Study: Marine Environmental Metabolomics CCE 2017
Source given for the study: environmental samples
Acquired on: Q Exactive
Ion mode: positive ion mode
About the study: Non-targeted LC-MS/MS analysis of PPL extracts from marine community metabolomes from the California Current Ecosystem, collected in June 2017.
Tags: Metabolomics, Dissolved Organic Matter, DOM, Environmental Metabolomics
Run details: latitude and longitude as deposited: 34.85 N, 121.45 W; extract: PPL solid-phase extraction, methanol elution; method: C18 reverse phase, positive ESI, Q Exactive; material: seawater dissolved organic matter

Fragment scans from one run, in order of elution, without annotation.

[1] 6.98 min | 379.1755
[[157.101] 29; [213.128] 30; [241.122] 34; [255.138] 46; [273.149] 40; [283.133] 42; [301.143] 53; [315.159] 45; [319.154] 34; [333.169] 43; [343.155] 43; [347.149] 37; [361.165] 71; [379.175] 100]

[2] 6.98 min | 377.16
[[243.138] 12; [253.123] 12; [271.133] 15; [299.128] 15; [299.164] 12; [313.143] 16; [313.180] 14; [317.139] 13; [331.154] 13; [331.191] 12; [341.174] 12; [359.149] 19; [359.187] 18; [377.158] 100]

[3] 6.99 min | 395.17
[[171.117] 21; [215.107] 27; [229.123] 27; [243.139] 22; [257.118] 34; [271.133] 29; [299.128] 29; [317.139] 35; [331.154] 31; [335.149] 21; [345.134] 25; [363.145] 26; [377.157] 42; [395.173] 100]

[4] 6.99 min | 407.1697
[[241.123] 14; [255.138] 13; [269.116] 11; [283.133] 14; [287.127] 13; [301.143] 12; [315.160] 13; [329.138] 18; [347.150] 11; [361.164] 14; [375.141] 17; [389.154] 17; [389.203] 15; [407.168] 100]

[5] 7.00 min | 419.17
[[119.086] 6; [267.137] 6; [313.143] 7; [327.159] 6; [341.138] 7; [341.175] 9; [355.160] 7; [355.190] 8; [373.204] 7; [383.189] 7; [387.139] 8; [401.151] 9; [401.203] 10; [419.168] 100]

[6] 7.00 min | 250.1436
[[94.065] 2; [97.065] 15; [134.096] 5; [148.112] 2; [154.086] 1; [162.091] 7; [162.128] 6; [172.112] 3; [176.107] 2; [190.086] 1; [190.123] 34; [191.131] 6; [232.133] 2; [250.144] 100]

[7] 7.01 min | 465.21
[[95.049] 55; [107.086] 76; [109.064] 56; [281.151] 61; [341.135] 57; [341.174] 53; [369.173] 80; [383.182] 60; [387.140] 67; [429.193] 76; [433.140] 100; [447.157] 52; [447.202] 63; [447.343] 61]

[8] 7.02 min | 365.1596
[[199.112] 21; [241.122] 24; [245.117] 22; [259.133] 28; [287.127] 36; [301.143] 28; [301.179] 22; [305.138] 23; [319.154] 30; [329.175] 22; [333.133] 21; [347.149] 36; [347.186] 33; [365.158] 100]

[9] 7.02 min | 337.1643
[[171.117] 42; [199.112] 43; [203.106] 39; [213.128] 43; [217.123] 42; [231.138] 59; [245.154] 45; [259.133] 63; [273.149] 69; [277.144] 39; [291.159] 64; [301.143] 44; [319.154] 85; [337.164] 100]

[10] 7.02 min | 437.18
[[109.065] 10; [133.101] 12; [253.122] 11; [271.133] 11; [299.128] 16; [313.143] 15; [327.159] 10; [331.154] 12; [341.138] 11; [359.148] 12; [387.141] 13; [405.153] 14; [419.162] 17; [437.183] 100]

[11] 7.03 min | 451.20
[[173.096] 67; [295.132] 79; [299.128] 59; [309.147] 62; [313.142] 64; [327.158] 64; [341.139] 57; [345.170] 73; [355.154] 66; [373.166] 93; [387.180] 80; [419.179] 100; [433.185] 91; [447.348] 57]

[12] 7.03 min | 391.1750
[[149.024] 100; [239.107] 10; [253.122] 11; [267.138] 13; [271.133] 11; [285.149] 15; [295.132] 11; [313.143] 17; [327.160] 14; [345.171] 17; [355.155] 11; [359.150] 15; [373.165] 25; [391.175] 100]

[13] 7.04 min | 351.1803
[[101.060] 50; [157.101] 45; [203.107] 45; [231.102] 44; [245.118] 44; [245.154] 54; [273.148] 57; [287.164] 81; [305.175] 55; [315.159] 52; [319.118] 44; [333.133] 41; [333.170] 92; [351.183] 100]

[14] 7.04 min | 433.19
[[119.086] 8; [161.096] 7; [253.123] 7; [281.152] 7; [295.133] 7; [337.143] 8; [351.196] 7; [355.155] 9; [369.170] 8; [387.182] 10; [401.162] 10; [415.171] 14; [415.215] 8; [433.193] 100]

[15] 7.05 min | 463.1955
[[107.086] 90; [119.086] 76; [121.065] 74; [145.101] 79; [147.080] 81; [215.107] 73; [283.133] 78; [353.174] 76; [399.176] 97; [417.191] 97; [427.166] 100; [431.170] 76; [445.184] 94; [447.349] 97]

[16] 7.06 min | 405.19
[[157.102] 16; [211.112] 17; [239.142] 16; [267.139] 16; [281.153] 16; [285.148] 17; [299.164] 21; [327.159] 28; [341.175] 24; [345.171] 18; [359.187] 17; [369.170] 18; [387.181] 34; [405.192] 100]

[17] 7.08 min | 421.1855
[[255.138] 14; [269.118] 16; [283.133] 14; [297.147] 16; [311.164] 14; [315.159] 17; [325.144] 16; [329.138] 14; [343.155] 22; [357.170] 23; [385.163] 17; [389.163] 19; [403.173] 34; [421.186] 100]

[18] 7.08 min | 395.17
[[211.113] 21; [229.123] 25; [243.138] 23; [257.118] 33; [271.133] 27; [289.144] 27; [299.128] 26; [317.139] 43; [331.154] 29; [335.149] 21; [349.166] 22; [363.144] 25; [377.156] 30; [395.169] 100]

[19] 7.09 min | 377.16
[[271.133] 18; [271.169] 12; [285.148] 12; [299.128] 14; [299.164] 13; [313.147] 12; [313.175] 12; [317.139] 11; [331.154] 15; [341.175] 12; [345.135] 13; [359.146] 14; [359.188] 20; [377.158] 100]

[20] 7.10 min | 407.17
[[227.108] 12; [241.122] 12; [269.153] 11; [283.133] 12; [301.143] 13; [311.128] 12; [329.142] 13; [329.172] 12; [343.191] 15; [347.150] 12; [361.164] 11; [375.140] 13; [389.154] 15; [407.170] 100]

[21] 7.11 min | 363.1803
[[157.101] 20; [225.128] 24; [229.121] 20; [257.154] 29; [271.168] 21; [285.149] 38; [299.164] 44; [303.123] 23; [303.159] 24; [317.139] 20; [317.175] 41; [327.160] 28; [345.171] 62; [363.181] 100]

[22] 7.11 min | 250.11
[[107.086] 2; [164.107] 5; [182.050] 100; [190.123] 5; [194.050] 17; [198.040] 8; [204.102] 3; [218.118] 2; [227.076] 3; [232.098] 3; [232.140] 2; [250.112] 75]

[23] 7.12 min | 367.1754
[[157.102] 53; [173.096] 55; [187.112] 50; [229.123] 75; [243.139] 72; [257.117] 49; [271.133] 61; [275.128] 50; [289.144] 82; [303.159] 63; [307.154] 50; [317.139] 61; [349.166] 79; [367.175] 100]

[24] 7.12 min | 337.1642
[[145.102] 41; [157.101] 42; [171.117] 39; [185.133] 40; [213.127] 44; [217.122] 60; [231.139] 61; [245.154] 45; [259.133] 68; [273.149] 72; [291.159] 82; [301.143] 49; [319.154] 94; [337.164] 100]

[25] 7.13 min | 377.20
[[211.112] 45; [239.108] 47; [271.134] 64; [281.152] 45; [285.149] 45; [299.128] 55; [299.164] 48; [313.180] 57; [317.139] 52; [331.154] 54; [331.191] 44; [359.149] 72; [359.187] 79; [377.197] 100]

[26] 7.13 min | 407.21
[[241.123] 64; [255.139] 57; [269.117] 69; [283.133] 70; [297.148] 59; [301.144] 77; [311.127] 60; [315.159] 66; [329.139] 81; [343.159] 57; [361.164] 63; [375.142] 78; [389.154] 100; [389.204] 72]

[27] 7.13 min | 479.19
[[95.049] 8; [107.086] 10; [119.086] 9; [121.101] 8; [133.101] 8; [135.080] 8; [173.096] 8; [177.091] 8; [295.133] 8; [355.154] 8; [419.170] 8; [447.165] 11; [461.180] 14; [479.189] 100]

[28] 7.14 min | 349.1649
[[225.127] 19; [229.123] 22; [243.138] 27; [257.153] 20; [271.133] 27; [285.149] 33; [285.184] 19; [289.144] 20; [303.159] 40; [303.195] 24; [313.143] 21; [331.154] 41; [331.191] 26; [349.164] 100]

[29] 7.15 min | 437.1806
[[211.113] 10; [253.123] 11; [299.129] 12; [313.145] 12; [341.140] 12; [341.177] 10; [359.147] 14; [373.165] 10; [373.203] 11; [377.156] 11; [387.142] 15; [405.154] 18; [419.174] 14; [437.182] 100]

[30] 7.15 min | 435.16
[[241.123] 9; [297.147] 7; [311.164] 11; [329.139] 7; [339.160] 7; [343.154] 7; [357.170] 10; [371.186] 9; [375.182] 6; [399.177] 9; [403.133] 10; [417.151] 8; [417.197] 12; [435.157] 100]

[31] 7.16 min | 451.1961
[[109.065] 68; [253.123] 75; [295.133] 93; [299.128] 65; [313.143] 95; [327.160] 93; [341.140] 69; [355.155] 86; [373.165] 67; [387.178] 76; [401.159] 74; [419.176] 100; [433.185] 99; [447.347] 69]

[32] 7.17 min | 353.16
[[187.112] 40; [215.107] 52; [229.123] 45; [233.117] 41; [247.133] 37; [261.112] 40; [275.128] 54; [289.144] 38; [293.139] 39; [307.155] 36; [321.133] 37; [335.149] 51; [335.187] 47; [353.160] 100]

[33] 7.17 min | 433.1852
[[107.086] 48; [109.065] 52; [121.101] 51; [267.139] 43; [295.133] 59; [327.160] 44; [337.146] 60; [355.154] 60; [369.171] 65; [369.209] 52; [387.180] 68; [401.162] 74; [415.168] 100; [415.215] 59]

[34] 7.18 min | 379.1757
[[213.128] 25; [241.123] 29; [255.138] 31; [273.149] 30; [283.133] 32; [287.128] 26; [301.143] 47; [315.159] 39; [319.118] 26; [319.155] 28; [333.170] 27; [343.154] 26; [361.165] 48; [379.175] 100]

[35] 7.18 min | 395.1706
[[215.107] 21; [229.122] 24; [257.117] 22; [271.133] 23; [275.128] 21; [285.149] 20; [299.127] 24; [317.139] 31; [331.154] 21; [335.149] 26; [345.134] 22; [363.142] 23; [377.157] 34; [395.169] 100]

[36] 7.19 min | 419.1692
[[107.086] 6; [211.112] 6; [281.117] 6; [313.143] 6; [327.159] 6; [341.139] 7; [341.173] 7; [355.192] 7; [373.161] 7; [383.185] 6; [387.143] 7; [401.150] 9; [401.203] 11; [419.168] 100]

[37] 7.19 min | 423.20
[[225.128] 72; [257.154] 76; [267.136] 75; [271.131] 82; [285.110] 80; [285.146] 89; [303.120] 78; [327.158] 100; [345.132] 71; [345.169] 100; [373.168] 81; [387.183] 79; [391.134] 97; [405.188] 77]

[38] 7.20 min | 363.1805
[[157.101] 23; [211.148] 22; [229.122] 28; [243.138] 23; [257.153] 27; [271.133] 25; [271.167] 25; [285.148] 34; [299.164] 47; [303.159] 26; [317.175] 47; [327.159] 29; [345.170] 49; [363.183] 100]

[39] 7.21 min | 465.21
[[83.049] 74; [123.081] 69; [161.096] 71; [177.092] 69; [267.137] 78; [309.148] 81; [323.165] 69; [355.155] 74; [369.171] 87; [387.184] 100; [415.178] 69; [429.190] 79; [433.148] 80; [447.348] 72]

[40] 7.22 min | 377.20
[[211.113] 42; [253.124] 42; [271.133] 46; [285.149] 38; [299.128] 55; [299.164] 38; [313.143] 43; [313.180] 50; [317.138] 40; [331.154] 64; [341.175] 37; [359.148] 64; [359.187] 66; [377.198] 100]

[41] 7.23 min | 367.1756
[[159.117] 45; [201.091] 47; [229.123] 60; [243.139] 57; [257.118] 50; [271.133] 62; [275.128] 51; [289.143] 89; [303.159] 60; [317.138] 52; [331.154] 46; [335.150] 47; [349.165] 88; [367.175] 100]

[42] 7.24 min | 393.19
[[255.139] 35; [269.153] 44; [287.164] 35; [297.148] 52; [301.144] 42; [315.159] 47; [329.175] 54; [333.171] 34; [343.155] 34; [347.187] 35; [357.169] 46; [361.127] 36; [375.181] 68; [393.192] 100]

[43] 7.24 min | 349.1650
[[159.117] 21; [173.096] 23; [215.108] 21; [229.123] 32; [243.138] 33; [257.154] 28; [271.133] 31; [285.148] 36; [285.185] 23; [289.143] 30; [303.159] 43; [331.154] 50; [331.191] 31; [349.164] 100]

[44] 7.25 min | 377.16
[[211.112] 12; [225.128] 12; [257.118] 12; [271.133] 16; [299.128] 13; [299.164] 16; [313.143] 12; [313.180] 13; [317.138] 16; [331.154] 14; [345.137] 12; [359.148] 17; [359.187] 24; [377.158] 100]

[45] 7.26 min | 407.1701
[[157.101] 13; [241.123] 11; [269.118] 12; [287.127] 11; [301.143] 11; [329.138] 18; [329.175] 14; [343.191] 15; [347.150] 13; [361.163] 13; [375.144] 17; [389.154] 16; [389.203] 14; [407.169] 100]

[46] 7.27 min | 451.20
[[121.102] 19; [123.081] 15; [175.076] 17; [255.138] 17; [271.133] 16; [295.133] 15; [299.127] 16; [313.144] 16; [327.159] 17; [355.192] 15; [373.165] 25; [419.175] 24; [433.184] 18; [451.199] 100]

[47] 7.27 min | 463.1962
[[95.086] 9; [107.085] 8; [145.101] 8; [265.123] 9; [283.133] 8; [297.149] 8; [325.142] 8; [353.176] 9; [367.154] 9; [385.165] 12; [431.170] 12; [445.184] 11; [447.347] 7; [463.197] 100]

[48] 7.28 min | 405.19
[[95.086] 11; [119.086] 11; [173.096] 11; [225.128] 14; [267.138] 11; [281.153] 14; [285.149] 11; [327.159] 15; [341.175] 20; [345.173] 13; [359.186] 15; [369.170] 17; [387.181] 22; [405.191] 100]

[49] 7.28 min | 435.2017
[[157.101] 54; [269.117] 54; [283.133] 53; [297.148] 52; [311.164] 58; [325.144] 54; [329.175] 51; [339.159] 93; [357.133] 51; [357.172] 76; [371.186] 68; [403.137] 53; [403.185] 54; [417.192] 100]

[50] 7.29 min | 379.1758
[[213.127] 22; [241.123] 29; [255.138] 32; [259.132] 23; [273.148] 27; [287.127] 20; [301.143] 37; [315.158] 35; [319.154] 28; [333.169] 29; [347.150] 29; [361.164] 39; [361.202] 21; [379.175] 100]

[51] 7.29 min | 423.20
[[215.107] 62; [239.108] 68; [285.111] 76; [299.126] 78; [299.162] 60; [313.141] 64; [327.158] 78; [331.153] 61; [341.173] 61; [345.169] 100; [359.185] 67; [387.182] 71; [391.132] 69; [405.197] 84]

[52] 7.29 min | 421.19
[[241.123] 10; [255.138] 9; [269.153] 10; [297.147] 14; [301.142] 11; [315.159] 12; [325.144] 15; [329.175] 12; [343.154] 21; [357.169] 13; [375.181] 11; [389.160] 14; [403.174] 18; [421.185] 100]

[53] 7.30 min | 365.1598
[[107.086] 24; [199.112] 21; [217.123] 21; [227.107] 21; [227.143] 19; [245.118] 25; [287.128] 34; [287.164] 21; [301.180] 34; [305.138] 23; [329.175] 25; [347.149] 23; [347.187] 45; [365.159] 100]

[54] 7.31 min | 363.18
[[225.127] 22; [243.138] 31; [257.154] 33; [267.138] 22; [271.133] 22; [271.168] 27; [285.149] 41; [299.164] 46; [303.159] 28; [317.175] 42; [327.159] 31; [331.156] 22; [345.170] 72; [363.181] 100]

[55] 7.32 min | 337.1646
[[171.117] 43; [173.096] 30; [175.112] 30; [213.128] 32; [217.123] 39; [231.138] 49; [245.118] 33; [259.133] 48; [273.149] 60; [277.144] 32; [291.159] 46; [305.138] 32; [319.155] 72; [337.165] 100]

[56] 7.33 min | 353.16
[[119.086] 10; [173.097] 11; [187.112] 12; [205.123] 10; [215.108] 13; [229.123] 10; [233.117] 9; [267.122] 10; [275.127] 16; [293.138] 12; [321.133] 11; [335.151] 9; [335.186] 9; [353.158] 100]

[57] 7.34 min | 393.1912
[[157.101] 31; [227.108] 34; [255.138] 31; [269.154] 41; [283.133] 37; [287.128] 31; [297.148] 38; [315.159] 46; [329.176] 41; [333.170] 35; [343.155] 39; [361.125] 33; [375.182] 64; [393.192] 100]

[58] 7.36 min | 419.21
[[109.065] 34; [281.152] 38; [295.168] 35; [313.142] 36; [313.178] 35; [341.138] 38; [341.174] 36; [355.151] 33; [355.190] 43; [383.184] 39; [387.139] 68; [401.152] 55; [401.201] 65; [419.205] 100]

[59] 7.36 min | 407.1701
[[241.122] 10; [269.154] 11; [283.132] 12; [287.128] 10; [315.123] 10; [329.138] 16; [329.176] 12; [343.191] 12; [361.162] 10; [371.189] 10; [375.140] 15; [389.153] 12; [389.204] 10; [407.169] 100]

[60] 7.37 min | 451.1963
[[109.065] 15; [119.086] 14; [159.117] 14; [173.096] 17; [201.092] 15; [253.122] 15; [313.143] 15; [327.160] 17; [355.153] 20; [373.163] 20; [387.181] 14; [419.174] 24; [433.185] 15; [451.198] 100]
